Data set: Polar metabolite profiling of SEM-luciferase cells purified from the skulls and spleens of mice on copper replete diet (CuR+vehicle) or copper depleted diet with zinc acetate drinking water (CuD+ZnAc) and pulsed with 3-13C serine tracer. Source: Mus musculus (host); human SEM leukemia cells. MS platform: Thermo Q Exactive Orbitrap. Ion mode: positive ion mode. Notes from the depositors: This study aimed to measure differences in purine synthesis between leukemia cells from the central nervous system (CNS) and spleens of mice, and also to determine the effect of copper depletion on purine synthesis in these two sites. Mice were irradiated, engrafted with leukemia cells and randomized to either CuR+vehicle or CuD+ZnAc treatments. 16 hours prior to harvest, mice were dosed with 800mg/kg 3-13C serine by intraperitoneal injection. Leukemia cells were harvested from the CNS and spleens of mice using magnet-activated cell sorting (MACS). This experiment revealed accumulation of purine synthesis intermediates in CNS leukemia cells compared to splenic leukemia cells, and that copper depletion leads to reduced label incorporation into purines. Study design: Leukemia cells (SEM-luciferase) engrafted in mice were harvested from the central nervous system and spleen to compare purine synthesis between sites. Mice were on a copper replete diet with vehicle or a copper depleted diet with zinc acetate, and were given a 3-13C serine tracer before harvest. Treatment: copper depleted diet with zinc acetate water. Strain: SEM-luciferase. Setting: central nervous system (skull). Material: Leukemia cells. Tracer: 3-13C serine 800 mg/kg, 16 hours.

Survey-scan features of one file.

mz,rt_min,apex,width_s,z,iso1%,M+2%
358.990,9.07,2.4e6,13,-,-,-
345.018,9.07,2.3e6,9,-,-,-
173.020,9.09,2.5e7,14,1,4,2
354.995,9.09,6.8e6,13,1,11,60
195.002,9.09,3.9e6,11,1,6,-
90.055,9.09,3.4e6,5,-,-,-
448.022,9.09,2.3e6,14,1,19,-
336.126,9.09,2.0e6,15,1,21,-
76.039,9.09,1.7e6,22,-,-,-
136.061,9.11,4.0e6,18,-,-,-
118.086,9.17,1.2e7,49,-,-,-
932.071,9.17,1.7e6,11,1,42,24
431.047,9.18,7.9e6,11,1,12,3
74.096,9.18,4.4e6,10,-,-,-
308.052,9.18,3.2e6,13,1,12,-
489.085,9.20,4.9e7,14,1,17,3
349.999,9.20,3.2e6,14,1,10,-
112.050,9.20,2.9e6,14,1,7,-
339.054,9.22,1.2e7,13,1,11,2
611.069,9.22,3.6e6,16,-,-,-
97.028,9.26,1.8e6,15,-,-,-
428.011,9.28,1.7e8,15,1,17,5
325.029,9.28,2.6e7,14,1,11,2
855.036,9.28,8.5e6,11,1,37,17
752.040,9.28,4.4e6,11,1,30,12
138.054,9.28,3.0e6,5,-,-,-
349.001,9.28,1.6e6,13,-,-,-
449.992,9.30,9.6e6,16,1,16,7
136.061,9.30,8.7e6,11,1,13,3
348.054,9.30,5.9e6,19,1,17,5
245.107,9.30,4.0e6,18,1,10,-
315.047,9.30,3.8e6,13,1,10,-
294.091,9.30,2.9e6,19,-,-,-
347.009,9.30,2.2e6,16,-,-,-
132.076,9.32,1.6e6,25,-,-,-
212.041,9.34,5.1e6,13,1,5,-
130.049,9.36,9.1e6,15,-,-,-
136.061,9.36,8.2e6,10,-,-,-
74.096,9.36,4.8e6,26,-,-,-
116.070,9.36,3.5e6,34,-,-,-
